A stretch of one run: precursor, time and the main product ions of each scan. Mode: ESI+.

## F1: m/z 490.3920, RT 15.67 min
83.0874:3 88.1122:19 100.1131:46 430.0982:3 490.3905:100

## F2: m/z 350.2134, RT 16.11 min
98.9834:18 176.9876:12 254.9075:7 255.9074:38 278.8909:8 286.8896:23 287.8935:54 296.8993:8 296.9153:31 296.9249:8 297.9179:97 314.9218:18 315.9243:93 331.9370:12 331.9552:29 332.9544:100 333.0001:25 350.2185:21

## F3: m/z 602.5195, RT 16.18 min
88.1136:61 212.1154:6 284.9737:1 525.2092:5 537.2554:5 602.5134:100

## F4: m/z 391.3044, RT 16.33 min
71.0879:2 121.0282:2 149.0234:100 167.0337:12 279.1599:6

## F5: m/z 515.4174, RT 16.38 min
88.1122:15 102.1273:2 115.0215:7 143.0155:20 329.2175:26 413.2601:13 437.2122:40 455.2245:53 515.4158:100

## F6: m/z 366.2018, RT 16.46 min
88.1131:49 201.0447:11 220.9693:3 261.9964:3 263.0174:12 264.9815:8 279.0933:100 296.9098:14 314.9301:2 331.9414:3 331.9761:8 348.9769:16 366.1991:37

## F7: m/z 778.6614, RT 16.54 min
116.1450:5 193.0153:2 209.0111:2 221.0481:18 237.0421:5 461.2948:5 473.3321:28 489.3279:5 491.3362:5 713.5661:3 725.6121:11 731.5847:4 743.6231:100 761.6285:14 778.6593:83

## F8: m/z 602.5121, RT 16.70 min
88.1136:62 525.2197:5 602.5175:100

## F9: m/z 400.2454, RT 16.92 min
74.0994:12 88.1135:100 339.9262:2 339.9819:9 355.9821:4 400.2508:47

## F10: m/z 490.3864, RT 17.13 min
83.0893:5 88.1134:35 100.1140:86 102.1285:6 490.3882:100

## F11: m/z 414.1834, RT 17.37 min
88.1136:100 102.1301:10 128.9546:3 266.0182:5 302.1472:3 353.9420:17 378.9197:46 396.9308:7 414.1807:13

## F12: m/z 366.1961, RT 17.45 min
88.1145:50 201.0474:20 279.0935:100 280.9308:4 280.9651:6 296.9113:10 314.9279:10 331.9534:11 366.1994:45

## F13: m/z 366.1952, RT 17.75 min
88.1134:34 201.0475:15 261.9958:4 263.0156:13 279.0941:100 296.9168:15 314.9207:15 331.9522:20 348.9790:11 366.1950:37

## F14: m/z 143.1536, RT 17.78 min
59.0632:16 60.0473:5 83.0011:2 83.0112:1 83.0448:1 84.0829:8 96.0857:1 101.0051:1 101.0359:1 101.0754:1 101.1087:21 102.0926:11 125.0983:2 143.1543:100

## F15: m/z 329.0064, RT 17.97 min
80.9763:5 98.9846:100 174.9941:22 176.9887:40 250.9928:13 251.0180:3 253.0008:59 268.9029:13 329.0040:72

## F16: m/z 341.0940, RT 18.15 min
130.9388:8 152.0596:18 158.9028:18 165.0694:9 176.9083:6 194.9169:9 196.9336:7 218.9655:27 220.9478:6 228.8801:9 236.9302:5 238.8578:5 258.9506:22 280.9166:9 296.8735:4 296.9647:7 314.8798:11 341.0938:100

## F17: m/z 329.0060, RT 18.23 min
80.9756:4 98.9854:100 100.9888:3 174.9908:34 176.9886:19 177.0008:5 250.9946:4 251.0062:6 252.9979:57 268.8427:11 268.9631:6 284.8641:7 329.0067:60

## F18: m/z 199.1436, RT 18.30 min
57.9371:18 57.9462:7 72.9572:4 85.9434:20 98.9619:43 98.9759:67 99.0107:5 113.9846:10 116.9509:52 126.9744:6 134.9574:11 154.9105:6 157.9755:100 158.0118:62 180.9780:21 181.0177:26 199.1459:32

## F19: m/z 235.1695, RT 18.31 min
57.0743:3 98.9774:11 114.9162:1 157.0212:3 158.0150:1 175.0136:2 179.1038:24 216.9478:5 218.1063:3 235.1664:100

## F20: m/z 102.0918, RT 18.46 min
58.0689:9 60.0481:100 60.0840:13 72.0828:2 74.1011:6 102.0935:95

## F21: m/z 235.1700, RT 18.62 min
57.0755:4 98.9751:18 99.0206:2 155.0776:5 157.0174:6 179.1031:5 179.1149:5 216.9419:7 216.9527:2 218.1101:17 235.1665:100

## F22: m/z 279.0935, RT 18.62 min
54.9884:4 98.9759:100 149.0166:3 149.0269:7 158.0151:3 158.9969:82 159.0313:36 201.0463:25 205.0819:6 219.0166:24 219.0497:21 219.0826:4 219.0912:8 260.9506:3 279.0911:86

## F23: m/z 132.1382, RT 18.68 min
55.0317:3 58.0681:12 62.9333:2 71.9545:2 72.0838:2 73.0415:6 86.0981:76 90.0916:2 100.1107:3 103.9551:3 114.1256:5 115.0871:19 115.1347:2 132.1385:100

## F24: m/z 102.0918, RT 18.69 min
58.0689:7 60.0477:92 60.0836:12 74.0984:5 102.0933:100

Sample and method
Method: positive ion mode
Run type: pooled QC
Dataset: Metabolomics Workbench ST000675 - GNPS - Effects of rosiglitazone treatment on lipid composition
Tags: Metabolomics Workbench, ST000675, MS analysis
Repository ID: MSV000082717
